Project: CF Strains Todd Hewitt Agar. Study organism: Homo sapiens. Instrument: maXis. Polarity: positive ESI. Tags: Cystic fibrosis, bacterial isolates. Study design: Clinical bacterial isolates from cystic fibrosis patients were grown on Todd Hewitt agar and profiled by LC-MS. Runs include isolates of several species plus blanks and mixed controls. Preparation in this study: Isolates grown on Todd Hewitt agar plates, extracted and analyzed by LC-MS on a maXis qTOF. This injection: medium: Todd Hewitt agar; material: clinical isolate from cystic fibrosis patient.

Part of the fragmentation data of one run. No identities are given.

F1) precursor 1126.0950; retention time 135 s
205.0957 (9999)
922.0067 (3508)
188.0695 (2851)
189.0755 (1932)
619.1542 (1670)
190.0828 (1538)
923.0008 (1444)
118.0658 (1257)
205.1320 (1238)
728.7498 (1238)

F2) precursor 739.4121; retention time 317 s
229.1557 (9999)
301.1330 (7162)
273.1338 (6928)
230.1537 (2729)
219.1104 (2387)
236.1417 (2090)
498.9895 (1855)
211.1438 (1833)
594.3921 (1833)
398.1830 (1748)

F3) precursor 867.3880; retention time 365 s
437.1925 (9999)
453.1744 (5126)
438.1964 (2697)
454.1736 (2600)
455.1689 (1385)
439.1991 (710)
437.1436 (637)
307.0921 (524)
437.2716 (524)
455.2016 (511)

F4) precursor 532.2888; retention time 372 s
437.1921 (9999)
438.1966 (5454)
439.2011 (1334)
135.0817 (1033)
119.0871 (984)
295.0035 (386)
435.1676 (328)
108.9086 (301)
298.8984 (301)
415.2104 (301)

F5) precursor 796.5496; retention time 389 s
796.5497 (9999)
570.1042 (4389)
178.1171 (4208)
781.3689 (4148)
437.2442 (3903)
258.1330 (3843)
507.9566 (3843)
344.1957 (3779)
99.0439 (3537)
574.2078 (3537)

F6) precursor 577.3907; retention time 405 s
577.3943 (9999)
119.0874 (1122)
507.2158 (1122)
116.0740 (1074)
284.9829 (1058)
175.0916 (1011)
130.0519 (980)
362.1740 (964)
391.0839 (964)
364.2578 (948)

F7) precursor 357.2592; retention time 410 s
357.2581 (9999)
81.0690 (1621)
97.1045 (1416)
179.1208 (1393)
102.0916 (1346)
109.0994 (1301)
142.0579 (1256)
133.1030 (1210)
305.1441 (1164)
77.0377 (1119)

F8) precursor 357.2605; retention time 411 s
357.2600 (9999)
273.9341 (1170)
67.0140 (1041)
121.1022 (984)
120.0549 (884)
185.0679 (828)
213.0733 (813)
247.7471 (813)
161.1300 (799)
262.2548 (770)

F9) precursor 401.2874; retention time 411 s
401.2852 (9999)
296.2904 (1301)
173.0853 (1110)
151.0063 (1065)
399.2330 (961)
246.9936 (932)
399.1631 (917)
123.1170 (887)
131.0014 (873)
259.0818 (873)

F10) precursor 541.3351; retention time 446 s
541.3380 (9999)
449.1078 (1538)
400.7402 (1494)
203.0470 (1428)
325.8692 (1384)
301.0988 (1340)
234.8775 (1296)
283.2714 (1230)
371.1393 (1230)
539.2048 (1230)

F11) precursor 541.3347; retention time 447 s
541.3318 (9999)
184.9897 (1852)
158.0864 (1190)
311.2310 (1157)
343.6756 (1124)
339.1796 (1058)
186.0620 (1041)
302.0585 (1041)
279.0481 (1008)
169.0167 (992)

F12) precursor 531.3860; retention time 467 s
531.3855 (9999)
492.2325 (1382)
175.9980 (1345)
442.8397 (1236)
151.0089 (1218)
220.8444 (1182)
442.3044 (1182)
53.9159 (1164)
230.1517 (1109)
324.2883 (1109)

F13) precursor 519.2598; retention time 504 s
519.2575 (9999)
363.1731 (2983)
187.0554 (2140)
307.1077 (1461)
197.1387 (1357)
251.0447 (1338)
429.3559 (1317)
195.1175 (1235)
109.0973 (1131)
278.9512 (1131)

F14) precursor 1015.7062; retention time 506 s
685.4324 (9999)
686.4377 (4567)
317.0583 (1786)
687.4360 (1504)
676.3988 (1354)
405.0801 (1296)
98.9823 (1184)
685.5044 (1165)
299.0534 (1128)
353.9142 (1090)

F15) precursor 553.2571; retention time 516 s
553.2557 (9999)
419.1816 (1622)
550.6207 (1165)
103.0401 (1027)
198.1284 (984)
119.0986 (943)
131.0335 (887)
176.0720 (887)
550.6645 (860)
339.0039 (804)

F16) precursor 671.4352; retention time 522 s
325.2718 (9999)
671.4301 (2807)
350.2428 (2120)
283.2628 (1301)
325.3205 (1199)
326.2754 (1184)
533.4996 (1111)
107.0867 (1038)
350.3004 (1023)
351.2480 (1023)

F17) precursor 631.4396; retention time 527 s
631.4410 (9999)
302.9368 (711)
176.0720 (701)
505.7498 (691)
135.0067 (670)
418.7911 (660)
321.2315 (649)
591.3248 (649)
185.0144 (598)
458.9007 (567)

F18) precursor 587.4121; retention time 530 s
587.4138 (9999)
307.2245 (652)
284.2656 (643)
202.0960 (632)
164.9144 (582)
331.2015 (582)
332.1537 (572)
572.2172 (562)
283.8066 (552)
585.3484 (552)

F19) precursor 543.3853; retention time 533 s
543.3864 (9999)
541.5389 (1091)
311.2951 (980)
258.1518 (625)
256.2647 (606)
416.5117 (550)
225.0444 (532)
381.2950 (532)
274.2635 (504)
283.2645 (504)

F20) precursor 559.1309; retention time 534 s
559.1318 (9999)
557.3618 (2173)
211.0038 (1659)
286.0181 (1589)
225.0611 (1542)
227.0379 (1518)
249.1355 (1495)
223.0716 (1449)
483.3070 (1401)
366.3370 (1308)

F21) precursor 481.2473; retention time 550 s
481.2472 (9999)
425.1866 (1601)
447.3411 (846)
275.0810 (725)
228.2291 (685)
321.1564 (634)
235.0443 (604)
365.1696 (594)
124.0852 (584)
312.8531 (584)

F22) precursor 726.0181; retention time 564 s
685.4352 (9999)
686.4385 (5107)
687.4409 (1942)
186.1265 (679)
157.1042 (616)
215.1430 (583)
685.2955 (456)
663.4577 (410)
664.4450 (410)
703.4366 (410)

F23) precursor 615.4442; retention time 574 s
615.4439 (9999)
612.4200 (559)
403.2909 (518)
167.0941 (498)
101.0696 (470)
613.7208 (450)
134.0245 (429)
159.0751 (429)
613.3859 (429)
454.7916 (416)

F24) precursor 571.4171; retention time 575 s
571.4169 (9999)
568.3248 (402)
121.1006 (397)
459.2821 (392)
287.1488 (381)
569.3477 (370)
132.1006 (353)
427.4967 (337)
497.2866 (331)
537.3020 (325)

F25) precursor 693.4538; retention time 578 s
693.4540 (9999)
653.4501 (1826)
437.2172 (1760)
506.3516 (1627)
549.4864 (1627)
427.2166 (1560)
211.0890 (1454)
505.3472 (1454)
184.0704 (1360)
164.0067 (1293)

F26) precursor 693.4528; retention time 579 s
693.4524 (9999)
653.4480 (3774)
691.4400 (3235)
691.4826 (3056)
549.4863 (2090)
533.4984 (2023)
265.2521 (1999)
506.3508 (1977)
534.4922 (1977)
184.0773 (1865)

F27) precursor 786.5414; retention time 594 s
786.5450 (9999)
186.1239 (8915)
117.0905 (8339)
244.1667 (3388)
233.1776 (2949)
215.1450 (2610)
175.1342 (2541)
206.1403 (2541)
176.1350 (2507)
87.0424 (2373)

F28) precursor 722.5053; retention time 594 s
685.4374 (9999)
722.5007 (3952)
164.0084 (2746)
397.2670 (2722)
685.5134 (2481)
686.4219 (2409)
325.2744 (2361)
294.9896 (1927)
117.0915 (1806)
344.7779 (1783)

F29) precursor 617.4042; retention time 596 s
617.4025 (9999)
615.4450 (7207)
489.3078 (5367)
615.5815 (4946)
284.8133 (4736)
433.2434 (4053)
125.0658 (3893)
355.2431 (3579)
87.0443 (3526)
124.1249 (3473)

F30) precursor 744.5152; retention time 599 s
325.2713 (9999)
741.9885 (2614)
326.2783 (1975)
322.2750 (1957)
194.9977 (1797)
81.0693 (1780)
741.4929 (1691)
261.1667 (1637)
742.4952 (1601)
118.0835 (1299)

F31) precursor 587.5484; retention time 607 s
587.5498 (9999)
176.0609 (1565)
457.3736 (1501)
421.0075 (1395)
273.0833 (1332)
489.3091 (1332)
487.7098 (1311)
224.0022 (1226)
196.8714 (1205)
248.8409 (1205)

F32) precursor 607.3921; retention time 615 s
495.2620 (9999)
551.3301 (3740)
607.3872 (2588)
439.2037 (2252)
497.2696 (2146)
440.2106 (2003)
327.3301 (1791)
496.2651 (1737)
604.4149 (1507)
208.8984 (1489)

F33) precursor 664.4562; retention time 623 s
664.4598 (9999)
607.3854 (7115)
545.3698 (5669)
282.8231 (5506)
608.3923 (4759)
662.3506 (4278)
551.3290 (4169)
657.4768 (4009)
508.3547 (3903)
284.8228 (3798)

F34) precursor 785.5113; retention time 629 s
785.5115 (9999)
200.1187 (6528)
783.5305 (5039)
87.0432 (4726)
258.1640 (4672)
617.5115 (4309)
783.0239 (4255)
204.1274 (4021)
287.1778 (3603)
203.1283 (3447)

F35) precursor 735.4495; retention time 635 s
735.4506 (9999)
439.2784 (1721)
223.1279 (1546)
132.0983 (1394)
156.9884 (1394)
617.5065 (1394)
133.0068 (1372)
141.1662 (1372)
369.3581 (1329)
176.0652 (1285)

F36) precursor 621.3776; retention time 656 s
313.1791 (9999)
553.3919 (7558)
619.3677 (3745)
554.3947 (2491)
621.3781 (1661)
314.1830 (1627)
95.0860 (1220)
216.9244 (1186)
338.3385 (1186)
359.9280 (1169)

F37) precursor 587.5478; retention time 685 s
587.5481 (9999)
176.0640 (1190)
226.9510 (1063)
69.9637 (691)
132.9842 (691)
157.1379 (648)
82.9431 (638)
466.1212 (638)
247.8318 (627)
157.0906 (616)

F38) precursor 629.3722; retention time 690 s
629.3738 (9999)
158.9630 (535)
569.0121 (341)
158.0138 (328)
292.8734 (315)
422.9874 (293)
185.1140 (285)
314.9981 (280)
427.1022 (272)
627.3465 (272)

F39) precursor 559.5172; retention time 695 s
559.5118 (9999)
515.3140 (976)
135.0019 (933)
46.0490 (880)
557.4297 (880)
176.0615 (837)
392.6713 (815)
216.9406 (773)
252.9659 (708)
272.8402 (698)

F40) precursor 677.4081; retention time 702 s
677.4065 (9999)
176.0679 (2124)
325.2730 (1730)
135.0345 (1428)
462.3907 (1203)
253.2693 (1184)
122.1047 (1165)
552.5134 (1165)
609.4932 (1165)
131.0358 (1071)

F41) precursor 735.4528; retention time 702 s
735.4520 (9999)
175.0342 (2593)
226.9539 (2571)
607.3847 (1449)
733.4079 (1449)
633.3931 (1401)
377.1223 (1378)
151.0408 (1355)
270.9814 (1332)
460.9641 (1308)

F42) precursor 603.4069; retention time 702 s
603.4049 (9999)
135.0298 (1789)
119.9985 (1566)
336.9354 (1477)
293.1731 (1454)
329.2151 (1365)
601.3931 (1365)
186.9878 (1343)
306.9741 (1343)
325.3168 (1319)

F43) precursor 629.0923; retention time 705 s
586.4368 (9999)
587.4368 (3923)
629.0957 (3591)
134.9997 (3369)
215.1469 (2568)
530.3735 (2514)
531.4153 (2016)
466.3142 (1988)
162.0423 (1961)
287.1858 (1961)

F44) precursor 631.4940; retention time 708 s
530.3727 (9999)
586.4365 (9965)
474.3106 (8520)
475.3136 (4685)
587.4368 (4155)
418.2535 (2883)
531.3763 (2174)
419.2529 (1900)
176.0644 (1659)
588.4460 (1545)

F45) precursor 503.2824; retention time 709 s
503.2812 (9999)
162.0518 (2717)
457.2751 (2676)
176.0655 (2314)
458.2859 (1996)
252.8870 (1528)
153.1666 (1485)
184.9792 (1401)
289.2076 (1232)
306.9467 (1189)

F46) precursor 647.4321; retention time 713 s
608.4210 (9999)
647.4408 (5966)
176.0634 (2676)
609.4217 (2495)
176.0930 (1393)
403.2629 (1319)
484.1988 (1319)
202.0566 (1193)
269.0800 (1175)
314.8147 (1175)

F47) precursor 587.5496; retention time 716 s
587.5479 (9999)
474.3131 (2055)
531.3623 (1537)
418.2502 (1256)
475.3181 (1205)
530.3768 (872)
226.9480 (831)
419.2497 (810)
191.0083 (727)
585.5975 (685)

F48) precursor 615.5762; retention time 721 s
615.5790 (9999)
226.9597 (5952)
283.2775 (5795)
150.9745 (5556)
530.0087 (5478)
175.0342 (5239)
311.0410 (5161)
238.8881 (5078)
343.0645 (5078)
342.9935 (5000)

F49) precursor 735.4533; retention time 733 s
733.5485 (9999)
226.9538 (9150)
496.8398 (8192)
135.0069 (7978)
216.9280 (7661)
126.0953 (7234)
177.0672 (7234)
226.9843 (6171)
271.0045 (6171)
285.0041 (5958)

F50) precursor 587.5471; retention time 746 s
587.5490 (9999)
176.0642 (2788)
216.9214 (2029)
382.8615 (1578)
585.5369 (1495)
213.0099 (1373)
249.1545 (1352)
218.9168 (1332)
237.0029 (1332)
243.1255 (1311)

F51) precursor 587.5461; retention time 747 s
587.5445 (9999)
585.5302 (1440)
176.0650 (1165)
90.9757 (1068)
135.0003 (1052)
226.9549 (1019)
565.3708 (971)
330.8360 (954)
135.1151 (922)
385.1785 (906)

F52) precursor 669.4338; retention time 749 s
669.4321 (9999)
283.2566 (3291)
90.9787 (2452)
311.2968 (2201)
87.0460 (1949)
311.2886 (1949)
667.5821 (1824)
176.0634 (1698)
145.9292 (1510)
475.2867 (1488)

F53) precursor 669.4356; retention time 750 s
669.4378 (9999)
311.2946 (4211)
226.9495 (3034)
270.9785 (1343)
283.2622 (1327)
284.2649 (1277)
208.9551 (1260)
667.3981 (1260)
331.2008 (1227)
176.0673 (1210)

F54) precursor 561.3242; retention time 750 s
559.5163 (9999)
561.3226 (7446)
559.3775 (5698)
134.9989 (1697)
558.4429 (1304)
332.9614 (1178)
537.3788 (1178)
509.8200 (1161)
386.9981 (1142)
467.2923 (1125)

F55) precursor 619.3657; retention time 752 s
619.3705 (9999)
135.0025 (2361)
455.1960 (2296)
162.0505 (1866)
511.2696 (1781)
615.5829 (1695)
490.7314 (1438)
486.3858 (1395)
617.4665 (1352)
338.0977 (1330)

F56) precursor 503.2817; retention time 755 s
503.2835 (9999)
162.0510 (2389)
457.2744 (1920)
399.2337 (1764)
226.9517 (1651)
188.0601 (1495)
90.9798 (1428)
501.1325 (1428)
177.0649 (1384)
501.2616 (1384)

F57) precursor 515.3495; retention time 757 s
515.3509 (9999)
176.0666 (3999)
175.0299 (2824)
283.2594 (2824)
512.3821 (1741)
312.0388 (1717)
408.7940 (1647)
469.3078 (1647)
256.2597 (1576)
313.1691 (1576)

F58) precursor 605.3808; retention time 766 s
603.4088 (9999)
537.3947 (7651)
538.3934 (4165)
359.2006 (1374)
603.5262 (1226)
177.1078 (1163)
206.9866 (1099)
236.1592 (1099)
386.2104 (1099)
540.3764 (1099)

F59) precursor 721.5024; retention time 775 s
685.4342 (9999)
203.1291 (2871)
537.3931 (1559)
685.5248 (1426)
677.0051 (1293)
561.3047 (1273)
157.1031 (1178)
359.2076 (1178)
218.9167 (1160)
170.9814 (1122)

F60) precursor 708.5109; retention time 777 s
607.3918 (9999)
551.3290 (9745)
663.4545 (7406)
664.4569 (5893)
608.3925 (4738)
495.2635 (4333)
552.3309 (3186)
496.2652 (1659)
665.4633 (1377)
609.3916 (1359)

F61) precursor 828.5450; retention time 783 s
166.0977 (9999)
234.0969 (5258)
165.1103 (4323)
124.0858 (3098)
120.0794 (2578)
663.4599 (2551)
226.9454 (2474)
685.4278 (2031)
164.0788 (1822)
166.1524 (1797)

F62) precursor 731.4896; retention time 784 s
686.4376 (9999)
687.4410 (6977)
688.4454 (2243)
685.4407 (629)
687.5217 (336)
689.4470 (324)

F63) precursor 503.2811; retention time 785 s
503.2805 (9999)
399.2256 (2044)
457.2798 (1799)
458.2775 (1451)
107.9664 (1411)
500.3352 (1369)
187.7817 (1350)
501.3645 (1308)
343.3833 (1268)
294.9719 (1247)

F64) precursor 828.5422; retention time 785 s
166.0968 (9999)
165.1118 (4499)
234.0971 (2695)
551.3223 (1571)
608.3917 (1465)
126.0969 (1411)
663.4507 (1374)
124.1054 (1339)
607.3788 (1285)
120.0830 (1232)

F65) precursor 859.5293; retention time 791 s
283.0189 (9999)
859.5363 (6796)
577.5130 (3896)
578.5256 (3635)
284.0190 (2337)
158.9617 (2229)
226.9514 (2142)
160.9690 (1645)
368.8989 (1450)
676.8884 (1450)

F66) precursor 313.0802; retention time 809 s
131.0008 (9999)
167.0219 (4924)
149.0112 (3752)
204.9579 (1535)
140.9186 (1450)
191.9187 (1450)
195.9826 (1428)
187.9733 (1385)
263.8074 (1385)
172.8608 (1365)
